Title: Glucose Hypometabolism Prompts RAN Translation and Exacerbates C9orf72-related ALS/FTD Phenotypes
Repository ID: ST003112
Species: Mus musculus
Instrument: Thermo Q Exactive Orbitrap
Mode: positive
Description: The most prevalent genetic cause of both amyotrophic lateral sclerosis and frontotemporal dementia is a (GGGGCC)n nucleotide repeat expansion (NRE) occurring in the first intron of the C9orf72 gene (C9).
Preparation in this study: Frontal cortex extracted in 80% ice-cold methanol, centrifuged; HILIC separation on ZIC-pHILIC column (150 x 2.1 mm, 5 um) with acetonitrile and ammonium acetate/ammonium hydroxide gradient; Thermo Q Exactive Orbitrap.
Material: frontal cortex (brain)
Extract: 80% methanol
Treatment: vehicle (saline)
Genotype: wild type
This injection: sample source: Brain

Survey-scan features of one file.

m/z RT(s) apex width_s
327.007 496 2.6e4 17
160.180 496 2.5e4 21
423.092 496 2.3e4 11
134.081 496 2.3e4 13
196.003 496 2.2e4 16
208.074 497 5.9e4 88
758.219 497 3.0e4 11
87.044 497 3.0e4 78
307.146 497 2.9e4 9
688.154 498 1.5e5 13
161.092 498 4.3e4 7
257.053 498 4.1e4 9
206.077 499 3.7e5 168
104.101 499 2.3e5 22
200.022 499 1.5e5 92
359.102 499 1.2e5 13
104.117 499 7.2e4 12
161.070 499 2.5e4 13
191.163 499 2.3e4 11
104.098 500 1.1e5 13
324.128 500 5.6e4 10
185.114 500 5.2e4 38
127.061 500 3.8e4 10
292.102 500 2.8e4 10
216.160 500 2.8e4 13
347.155 500 2.5e4 6
95.060 502 3.8e5 31
190.143 502 2.5e5 15
106.113 502 1.6e5 18
274.091 502 3.2e4 10
238.030 503 3.2e4 9
191.102 503 3.1e4 11
124.024 503 2.7e4 13
326.046 503 2.7e4 6
381.084 503 2.6e4 7
197.004 504 1.2e5 13
250.050 504 6.2e4 11
269.043 504 4.3e4 9
112.039 504 2.5e4 9
294.093 504 2.2e4 7
234.076 505 2.9e5 94
175.022 505 1.2e5 12
325.037 505 8.6e4 9
105.074 505 5.1e4 12
216.048 505 4.8e4 7
206.027 505 4.0e4 33
631.120 505 3.9e4 5
346.110 505 3.6e4 12
97.039 505 3.2e4 7
310.070 505 3.0e4 6
348.028 505 2.9e4 9
163.139 505 2.8e4 10
212.978 505 2.7e4 6
369.137 505 2.7e4 6
299.095 505 2.4e4 5
385.100 505 2.3e4 6
303.055 505 2.3e4 5
141.065 507 3.0e5 11
222.004 507 1.5e5 91
140.001 507 1.3e5 136
174.013 507 1.2e5 11
104.992 507 9.0e4 40
215.063 507 7.5e4 13
215.039 507 5.5e4 12
227.113 507 5.3e4 9
106.045 507 5.1e4 22
262.127 507 3.8e4 5
329.004 507 3.5e4 11
218.986 507 3.4e4 6
256.016 507 3.1e4 7
493.232 507 2.6e4 7
106.050 507 2.4e4 10
537.163 507 2.3e4 16
189.123 508 2.0e5 9
310.175 508 1.1e5 34
280.138 508 1.0e5 16
387.124 508 8.4e4 6
369.212 508 7.7e4 15
343.085 508 6.8e4 9
156.076 508 6.1e4 41
179.048 508 4.5e4 16
154.086 508 3.9e4 9
140.070 508 3.7e4 12
178.107 508 3.6e4 6
393.295 508 3.2e4 6
146.081 509 2.8e5 11
349.168 509 2.7e5 12
104.119 509 6.9e4 12
162.068 509 4.5e4 7
179.994 509 4.4e4 5
357.212 509 3.6e4 6
165.113 510 4.5e4 9
144.065 511 1.0e5 12
184.094 513 1.6e5 9
102.091 513 1.4e5 9
103.039 513 7.6e4 5
173.128 513 3.3e4 11
212.127 514 2.2e5 7
304.007 514 2.6e4 11
180.044 515 6.0e4 14
156.138 515 5.7e4 15
685.201 515 2.6e4 15
104.094 516 2.4e5 11
104.120 516 1.8e5 14
247.003 516 2.8e4 19
262.981 518 8.7e4 11
159.157 518 8.5e4 54
88.075 518 7.9e4 7
107.966 518 5.5e4 10
316.079 518 2.4e4 56
243.183 519 3.7e5 5
167.048 519 1.1e5 42
245.180 519 1.0e5 5
537.163 519 4.7e4 7
124.075 522 1.6e5 12
139.017 522 6.6e4 24
122.074 524 1.4e5 11
144.101 524 1.1e5 14
104.130 524 9.1e4 6
144.047 524 5.8e4 18
97.039 524 4.8e4 17
443.181 524 4.7e4 9
267.107 524 3.7e4 9
226.044 525 2.9e5 12
147.117 525 1.9e5 26
123.044 525 1.8e5 12
162.120 525 1.5e5 9
147.044 525 1.2e5 12
217.154 525 1.1e5 11
119.049 525 1.1e5 11
118.065 525 6.3e4 14
251.123 525 5.1e4 7
124.112 525 5.0e4 10
308.047 525 4.8e4 13
242.018 525 4.2e4 7
96.063 525 3.7e4 14
122.076 526 3.7e5 6
104.081 526 6.6e4 15
144.927 526 5.5e4 54
104.089 526 4.1e4 6
248.026 526 4.0e4 11
227.069 526 3.3e4 10
227.085 527 1.2e5 16
122.071 527 8.9e4 10
166.051 527 8.6e4 26
261.144 527 7.8e4 9
223.107 527 7.4e4 14
122.088 527 6.8e4 13
299.118 527 5.3e4 9
97.076 527 5.3e4 58
207.078 527 4.3e4 13
164.070 527 3.7e4 13
343.057 527 2.9e4 8
183.078 527 2.7e4 11
257.124 527 2.7e4 16
149.117 529 6.4e4 16
204.071 529 6.1e4 10
250.050 529 5.1e4 10
150.112 529 4.8e4 18
220.048 529 4.5e4 13
116.107 530 2.8e5 16
128.953 530 2.3e5 60
146.165 530 2.3e5 30
244.094 530 1.6e5 13
183.073 530 9.7e4 9
194.113 530 8.9e4 11
143.081 530 8.5e4 23
261.075 530 7.6e4 11
155.053 530 5.9e4 13
129.102 530 5.5e4 43
120.102 530 5.1e4 11
156.101 530 4.8e4 14
153.102 530 4.4e4 24
208.990 530 4.0e4 20
160.180 530 3.6e4 5
98.060 530 3.2e4 15
127.061 530 3.0e4 15
137.107 530 2.9e4 41
684.200 530 2.8e4 30
201.086 530 2.8e4 11
182.092 530 2.4e4 25
144.065 531 2.3e5 15
100.112 531 2.2e5 9
304.174 531 2.2e5 10
225.029 531 6.2e4 15
183.061 531 5.2e4 37
226.053 531 4.9e4 10
185.021 531 4.0e4 19
184.045 531 3.6e4 26
242.030 531 3.4e4 6
247.096 531 3.2e4 37
392.286 531 2.8e4 34
296.134 531 2.8e4 10
119.060 531 2.6e4 37
325.069 531 2.5e4 11
122.084 532 3.3e5 15
134.081 532 1.2e5 13
182.031 532 1.1e5 140
357.212 532 8.0e4 16
164.143 532 5.0e4 42
